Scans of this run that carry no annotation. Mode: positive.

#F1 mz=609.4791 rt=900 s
peak(121.064, 6) peak(174.128, 5) peak(202.121, 4) peak(204.137, 33) peak(205.140, 5) peak(250.143, 3) peak(276.122, 100) peak(277.126, 18) peak(294.132, 45) peak(295.133, 7) peak(350.195, 47) peak(351.197, 11) peak(406.259, 3) peak(462.321, 4).

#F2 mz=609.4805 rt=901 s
peak(121.065, 6) peak(174.127, 5) peak(202.122, 4) peak(204.138, 34) peak(205.141, 5) peak(248.125, 3) peak(250.143, 4) peak(276.122, 100) peak(277.125, 18) peak(294.133, 43) peak(295.136, 8) peak(350.195, 48) peak(351.197, 11) peak(406.257, 3) peak(462.319, 4).

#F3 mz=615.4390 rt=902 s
peak(209.076, 2) peak(221.078, 2) peak(235.094, 1) peak(239.091, 1) peak(253.068, 5) peak(253.102, 2) peak(267.086, 4) peak(281.098, 10) peak(282.107, 2) peak(295.155, 1) peak(299.108, 1) peak(309.132, 4) peak(323.147, 2) peak(355.170, 6) peak(467.298, 2) peak(469.332, 3) peak(502.307, 4) peak(615.442, 100).

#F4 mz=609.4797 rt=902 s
peak(121.065, 6) peak(174.127, 6) peak(177.126, 3) peak(202.122, 5) peak(204.137, 36) peak(205.141, 5) peak(248.125, 3) peak(250.142, 4) peak(276.122, 100) peak(277.125, 19) peak(294.133, 41) peak(295.135, 7) peak(350.195, 38) peak(351.199, 9) peak(406.255, 3).

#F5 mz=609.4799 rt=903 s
peak(121.065, 5) peak(174.127, 7) peak(202.122, 5) peak(204.137, 34) peak(205.140, 5) peak(248.128, 3) peak(250.142, 5) peak(276.122, 100) peak(277.125, 20) peak(294.133, 44) peak(295.135, 9) peak(350.195, 34) peak(351.198, 7) peak(406.258, 3).

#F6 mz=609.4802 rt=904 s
peak(121.064, 5) peak(174.127, 5) peak(202.122, 5) peak(204.137, 35) peak(205.140, 5) peak(248.128, 4) peak(250.143, 5) peak(276.122, 100) peak(277.126, 18) peak(294.132, 43) peak(295.136, 8) peak(350.195, 37) peak(351.198, 9) peak(406.259, 4).

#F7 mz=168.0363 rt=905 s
peak(77.919, 6) peak(79.975, 6) peak(82.027, 5) peak(85.087, 5) peak(89.061, 4) peak(109.075, 10) peak(110.010, 6) peak(110.069, 11) peak(120.972, 7) peak(122.077, 5) peak(123.077, 9) peak(125.076, 7) peak(125.103, 12) peak(126.055, 5) peak(127.086, 6) peak(133.085, 5) peak(149.026, 3) peak(149.084, 10) peak(150.066, 7) peak(150.098, 4) peak(151.010, 100) peak(151.100, 11) peak(153.160, 8) peak(168.037, 52).

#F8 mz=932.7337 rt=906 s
peak(261.221, 4) peak(278.247, 4) peak(734.664, 23) peak(735.665, 12) peak(752.675, 76) peak(753.682, 39) peak(754.682, 9) peak(770.688, 100) peak(771.690, 47) peak(772.693, 9) peak(914.724, 7) peak(915.726, 5) peak(932.737, 23).

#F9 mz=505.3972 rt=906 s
peak(97.105, 4) peak(113.135, 4) peak(143.086, 10) peak(155.085, 4) peak(157.104, 4) peak(168.031, 4) peak(181.100, 11) peak(189.090, 10) peak(199.108, 51) peak(200.114, 4) peak(217.121, 72) peak(218.124, 11) peak(227.105, 16) peak(231.099, 4) peak(245.115, 87) peak(246.122, 20) peak(263.126, 15) peak(301.211, 24) peak(303.295, 4) peak(329.245, 100) peak(330.250, 22) peak(331.250, 6) peak(357.242, 46) peak(358.246, 4) peak(375.254, 83) peak(376.259, 19) peak(425.375, 3) peak(447.347, 21) peak(448.341, 7) peak(487.378, 96) peak(488.377, 44) peak(489.400, 31) peak(489.407, 26) peak(503.326, 4) peak(503.371, 7) peak(503.440, 4).

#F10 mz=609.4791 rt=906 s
peak(121.065, 5) peak(174.126, 6) peak(177.128, 3) peak(202.121, 5) peak(204.137, 34) peak(205.140, 4) peak(248.125, 3) peak(250.141, 3) peak(276.122, 100) peak(277.124, 18) peak(294.133, 48) peak(295.135, 8) peak(350.195, 39) peak(351.198, 8) peak(406.258, 4).

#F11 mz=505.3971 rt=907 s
peak(71.090, 5) peak(109.102, 4) peak(113.133, 6) peak(133.101, 4) peak(143.085, 7) peak(144.089, 9) peak(155.065, 5) peak(168.039, 4) peak(171.117, 4) peak(181.099, 11) peak(189.098, 12) peak(199.111, 57) peak(217.121, 55) peak(218.130, 11) peak(227.110, 8) peak(231.103, 4) peak(245.116, 95) peak(246.124, 11) peak(263.126, 20) peak(301.215, 15) peak(302.212, 4) peak(315.221, 4) peak(329.244, 79) peak(329.282, 12) peak(329.291, 9) peak(330.254, 18) peak(357.235, 24) peak(358.245, 10) peak(375.253, 77) peak(376.253, 17) peak(447.345, 11) peak(487.379, 100) peak(488.375, 32) peak(489.418, 22) peak(490.415, 6) peak(503.392, 15).

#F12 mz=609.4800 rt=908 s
peak(121.066, 7) peak(174.127, 5) peak(202.119, 3) peak(204.137, 31) peak(205.139, 4) peak(250.141, 3) peak(276.122, 100) peak(277.125, 19) peak(294.133, 42) peak(295.135, 6) peak(350.196, 47) peak(351.199, 9).

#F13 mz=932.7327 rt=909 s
peak(261.220, 4) peak(278.246, 4) peak(716.662, 4) peak(734.666, 31) peak(735.669, 15) peak(736.670, 5) peak(752.676, 92) peak(752.774, 3) peak(753.678, 41) peak(754.681, 8) peak(770.686, 100) peak(771.690, 51) peak(772.693, 9) peak(914.731, 7) peak(915.731, 4) peak(932.737, 21).

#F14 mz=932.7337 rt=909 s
peak(261.219, 6) peak(278.245, 4) peak(313.275, 4) peak(337.274, 4) peak(716.657, 6) peak(734.667, 35) peak(735.669, 15) peak(736.676, 4) peak(752.677, 82) peak(753.679, 37) peak(754.676, 10) peak(770.687, 100) peak(771.692, 45) peak(772.696, 12) peak(914.729, 6) peak(915.729, 5) peak(932.739, 20).

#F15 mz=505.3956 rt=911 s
peak(89.063, 11) peak(109.098, 22) peak(128.079, 20) peak(139.076, 9) peak(143.085, 50) peak(168.041, 21) peak(177.160, 11) peak(189.086, 32) peak(199.111, 47) peak(200.115, 16) peak(215.099, 13) peak(217.117, 43) peak(220.096, 9) peak(227.104, 46) peak(245.113, 73) peak(246.114, 20) peak(263.131, 20) peak(277.982, 8) peak(301.216, 80) peak(302.219, 25) peak(315.226, 14) peak(326.104, 9) peak(329.246, 95) peak(330.257, 20) peak(357.242, 28) peak(375.255, 61) peak(377.261, 9) peak(398.188, 9) peak(446.360, 11) peak(447.343, 62) peak(448.347, 31) peak(462.222, 12) peak(487.377, 100) peak(488.381, 52) peak(489.411, 61) peak(503.396, 46).

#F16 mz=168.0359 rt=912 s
peak(82.027, 6) peak(93.905, 5) peak(109.001, 13) peak(109.069, 5) peak(111.090, 7) peak(118.088, 5) peak(123.078, 7) peak(124.085, 12) peak(124.101, 4) peak(125.082, 19) peak(139.102, 8) peak(142.105, 6) peak(151.010, 100) peak(151.094, 38) peak(152.008, 5) peak(152.889, 3) peak(163.822, 7) peak(168.037, 45).

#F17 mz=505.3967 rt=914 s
peak(89.059, 8) peak(106.084, 8) peak(143.086, 50) peak(157.101, 8) peak(168.037, 15) peak(189.085, 24) peak(189.090, 34) peak(193.156, 9) peak(199.109, 17) peak(203.115, 10) peak(217.118, 15) peak(227.103, 68) peak(228.100, 14) peak(231.096, 11) peak(245.107, 19) peak(245.137, 8) peak(301.218, 93) peak(329.244, 100) peak(330.253, 16) peak(331.251, 9) peak(357.244, 47) peak(358.249, 12) peak(375.253, 34) peak(376.261, 24) peak(376.295, 8) peak(445.354, 8) peak(447.347, 67) peak(448.348, 30) peak(462.202, 15) peak(487.374, 86) peak(487.454, 10) peak(488.382, 30) peak(489.412, 48) peak(490.418, 19) peak(503.390, 48) peak(505.403, 33).

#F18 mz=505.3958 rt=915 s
peak(113.133, 9) peak(143.082, 31) peak(168.040, 6) peak(171.127, 8) peak(189.090, 13) peak(190.091, 10) peak(197.059, 5) peak(199.111, 22) peak(203.104, 6) peak(217.124, 5) peak(227.105, 25) peak(227.134, 4) peak(229.107, 3) peak(241.161, 4) peak(245.116, 25) peak(246.123, 4) peak(301.218, 100) peak(302.216, 14) peak(329.244, 41) peak(330.247, 9) peak(357.242, 45) peak(358.232, 8) peak(375.250, 24) peak(447.339, 20) peak(447.400, 5) peak(448.331, 3) peak(465.378, 4) peak(471.412, 3) peak(487.377, 95) peak(487.445, 4) peak(488.385, 29) peak(489.399, 23) peak(489.430, 13) peak(489.442, 10) peak(490.413, 6) peak(503.427, 11).

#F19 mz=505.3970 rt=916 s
peak(143.086, 14) peak(167.083, 4) peak(189.089, 31) peak(199.108, 17) peak(200.111, 4) peak(215.101, 6) peak(217.119, 8) peak(227.103, 26) peak(229.119, 4) peak(245.115, 23) peak(246.124, 4) peak(263.128, 5) peak(301.214, 73) peak(301.273, 5) peak(302.214, 12) peak(303.223, 4) peak(315.235, 3) peak(329.245, 36) peak(330.253, 9) peak(357.238, 14) peak(358.239, 3) peak(375.249, 22) peak(407.340, 4) peak(424.347, 3) peak(447.348, 8) peak(465.355, 5) peak(487.376, 100) peak(488.378, 27) peak(489.373, 4) peak(489.412, 21) peak(503.348, 4) peak(503.415, 8).

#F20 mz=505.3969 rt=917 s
peak(143.084, 26) peak(144.083, 4) peak(171.117, 9) peak(189.089, 32) peak(199.114, 21) peak(203.107, 5) peak(205.103, 5) peak(215.102, 7) peak(217.121, 8) peak(227.102, 35) peak(233.187, 4) peak(239.135, 3) peak(245.117, 36) peak(246.112, 4) peak(263.127, 8) peak(301.215, 80) peak(302.214, 14) peak(315.241, 5) peak(329.243, 51) peak(330.248, 21) peak(357.239, 42) peak(358.244, 8) peak(375.249, 32) peak(376.259, 7) peak(405.370, 3) peak(407.333, 5) peak(444.196, 3) peak(447.347, 12) peak(448.353, 4) peak(465.371, 5) peak(487.375, 100) peak(488.373, 37) peak(489.417, 18) peak(491.413, 7) peak(503.442, 3) peak(505.396, 9).

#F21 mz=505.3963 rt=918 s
peak(128.058, 5) peak(129.070, 5) peak(143.086, 39) peak(161.050, 3) peak(168.042, 9) peak(171.116, 6) peak(185.092, 6) peak(189.090, 33) peak(190.096, 4) peak(199.109, 18) peak(217.120, 10) peak(227.104, 26) peak(228.109, 10) peak(245.119, 20) peak(263.122, 9) peak(301.213, 65) peak(302.223, 21) peak(315.231, 4) peak(316.242, 6) peak(329.243, 33) peak(330.266, 4) peak(357.240, 36) peak(358.246, 8) peak(375.260, 24) peak(376.251, 10) peak(427.380, 6) peak(447.346, 10) peak(447.396, 4) peak(465.366, 4) peak(471.421, 5) peak(487.381, 100) peak(488.380, 26) peak(489.328, 4) peak(489.413, 22) peak(503.364, 6) peak(503.448, 4).

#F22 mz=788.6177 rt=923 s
peak(280.263, 5) peak(608.561, 18) peak(609.565, 6) peak(626.572, 100) peak(627.576, 45) peak(628.579, 6).

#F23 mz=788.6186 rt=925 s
peak(280.263, 5) peak(608.562, 16) peak(609.564, 6) peak(626.573, 100) peak(627.576, 43) peak(628.578, 8).

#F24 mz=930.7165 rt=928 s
peak(259.204, 6) peak(276.229, 4) peak(277.216, 5) peak(294.241, 5) peak(714.637, 18) peak(715.643, 9) peak(732.649, 100) peak(733.651, 50) peak(734.652, 10) peak(750.658, 9) peak(751.662, 4) peak(768.670, 3) peak(894.701, 62) peak(895.704, 34) peak(896.707, 10).

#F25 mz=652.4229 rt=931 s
peak(201.051, 4) peak(307.166, 5) peak(335.160, 50) peak(336.165, 11) peak(395.182, 100) peak(396.185, 26) peak(397.192, 3) peak(591.400, 11) peak(592.406, 4) peak(652.426, 62).

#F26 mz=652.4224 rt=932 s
peak(307.163, 4) peak(313.176, 4) peak(335.161, 56) peak(336.165, 12) peak(395.183, 100) peak(396.185, 28) peak(397.189, 4) peak(591.401, 12) peak(592.404, 4) peak(652.427, 61).

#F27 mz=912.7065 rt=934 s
peak(732.648, 5) peak(750.659, 100) peak(751.664, 50) peak(752.665, 11) peak(912.715, 10).

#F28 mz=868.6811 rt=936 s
peak(117.090, 3) peak(175.133, 3) peak(233.176, 3) peak(688.626, 18) peak(689.625, 8) peak(706.634, 100) peak(707.638, 49) peak(708.639, 10) peak(868.687, 12).

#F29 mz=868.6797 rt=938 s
peak(688.624, 18) peak(689.628, 9) peak(706.633, 100) peak(707.637, 49) peak(708.642, 10) peak(868.680, 11).

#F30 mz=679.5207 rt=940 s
peak(177.163, 4) peak(191.177, 3) peak(229.193, 8) peak(231.206, 8) peak(279.131, 4) peak(307.203, 4) peak(335.196, 15) peak(336.199, 3) peak(353.206, 8) peak(363.259, 3) peak(391.256, 34) peak(392.260, 12) peak(409.268, 11) peak(409.381, 39) peak(410.385, 12) peak(465.331, 100) peak(466.336, 33) peak(467.335, 6) peak(521.393, 53) peak(522.395, 14) peak(549.387, 12) peak(550.394, 3) peak(567.409, 6) peak(568.404, 4) peak(595.469, 6) peak(605.449, 5) peak(663.456, 5) peak(679.527, 48).

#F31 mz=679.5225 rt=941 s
peak(149.132, 3) peak(177.164, 5) peak(231.209, 7) peak(335.195, 22) peak(336.203, 4) peak(353.207, 11) peak(391.258, 28) peak(392.261, 7) peak(409.263, 9) peak(409.380, 43) peak(410.387, 9) peak(465.332, 100) peak(466.335, 31) peak(467.333, 6) peak(521.394, 50) peak(522.393, 16) peak(549.392, 15) peak(550.397, 5) peak(567.401, 5) peak(577.451, 4) peak(595.469, 7) peak(605.454, 7) peak(606.465, 3) peak(663.445, 4) peak(679.525, 54).

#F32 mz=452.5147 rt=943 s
peak(450.378, 12) peak(450.435, 1) peak(450.457, 1) peak(452.518, 100).

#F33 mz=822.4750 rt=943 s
peak(109.102, 4) peak(161.096, 10) peak(239.236, 40) peak(240.241, 5) peak(257.189, 3) peak(267.173, 18) peak(277.159, 10) peak(285.185, 6) peak(295.166, 29) peak(296.171, 5) peak(313.178, 25) peak(313.217, 100) peak(314.184, 5) peak(314.220, 18) peak(315.214, 4) peak(355.189, 10) peak(373.200, 10) peak(374.195, 3) peak(392.173, 3) peak(415.211, 9) peak(745.431, 53) peak(746.436, 24) peak(747.434, 6) peak(822.477, 3).

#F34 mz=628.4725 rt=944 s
peak(125.024, 3) peak(149.059, 13) peak(165.056, 3) peak(167.070, 3) peak(177.051, 9) peak(193.050, 3) peak(195.063, 6) peak(221.041, 10) peak(223.059, 6) peak(239.053, 100) peak(240.059, 9) peak(241.068, 9) peak(251.128, 5) peak(257.061, 12) peak(295.116, 42) peak(296.117, 7) peak(297.132, 9) peak(313.127, 18) peak(314.126, 3) peak(315.143, 10) peak(351.177, 14) peak(369.187, 21) peak(370.191, 6) peak(371.205, 8) peak(425.251, 21) peak(426.256, 3) peak(481.315, 8) peak(555.305, 4) peak(611.359, 8) peak(612.364, 4).

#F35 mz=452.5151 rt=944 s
peak(413.263, 1) peak(450.376, 21) peak(452.518, 100).

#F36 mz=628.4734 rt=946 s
peak(113.133, 3) peak(149.059, 14) peak(177.054, 7) peak(193.050, 3) peak(195.064, 8) peak(221.043, 9) peak(239.053, 100) peak(240.057, 14) peak(241.069, 12) peak(257.064, 13) peak(295.116, 44) peak(296.118, 7) peak(297.131, 12) peak(313.126, 33) peak(314.128, 5) peak(315.144, 6) peak(351.178, 14) peak(369.189, 15) peak(370.190, 3) peak(371.202, 8) peak(425.251, 33) peak(426.252, 10) peak(481.313, 16) peak(482.323, 5) peak(537.374, 4).

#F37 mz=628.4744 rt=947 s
peak(149.059, 16) peak(177.053, 8) peak(195.064, 8) peak(221.044, 14) peak(223.057, 4) peak(239.054, 100) peak(240.057, 11) peak(241.070, 25) peak(257.064, 9) peak(295.117, 58) peak(296.118, 8) peak(297.132, 19) peak(313.127, 46) peak(314.129, 9) peak(315.137, 5) peak(351.177, 9) peak(369.189, 25) peak(370.190, 6) peak(371.205, 12) peak(425.252, 25) peak(426.256, 5) peak(481.313, 22) peak(482.318, 5) peak(537.373, 3).

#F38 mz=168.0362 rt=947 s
peak(82.027, 8) peak(84.960, 3) peak(97.077, 7) peak(100.077, 10) peak(109.003, 24) peak(109.075, 25) peak(111.003, 8) peak(111.061, 7) peak(111.078, 4) peak(122.987, 5) peak(124.087, 18) peak(125.084, 39) peak(126.089, 6) peak(127.012, 7) peak(133.080, 5) peak(137.061, 8) peak(150.020, 5) peak(150.067, 18) peak(150.181, 8) peak(151.013, 100) peak(151.079, 7) peak(151.098, 4) peak(151.118, 6) peak(168.038, 49).

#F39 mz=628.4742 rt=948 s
peak(125.023, 3) peak(149.058, 12) peak(169.048, 6) peak(177.054, 10) peak(195.064, 9) peak(197.080, 4) peak(221.044, 14) peak(223.057, 6) peak(239.053, 100) peak(240.056, 12) peak(241.069, 40) peak(257.065, 8) peak(295.116, 60) peak(296.119, 9) peak(297.132, 34) peak(298.135, 4) peak(313.127, 54) peak(314.132, 8) peak(315.143, 7) peak(351.180, 5) peak(369.191, 36) peak(370.195, 7) peak(371.204, 20) peak(425.252, 13) peak(481.317, 17) peak(482.317, 5) peak(537.378, 3).

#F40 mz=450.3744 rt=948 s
peak(149.022, 3) peak(390.365, 3) peak(448.344, 2) peak(450.378, 100).

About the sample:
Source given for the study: eudicotyledons
Mass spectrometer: Maxis II q-TOF
Preparation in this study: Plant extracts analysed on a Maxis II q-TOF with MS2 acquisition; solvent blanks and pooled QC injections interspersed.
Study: Various plant parts
Accession: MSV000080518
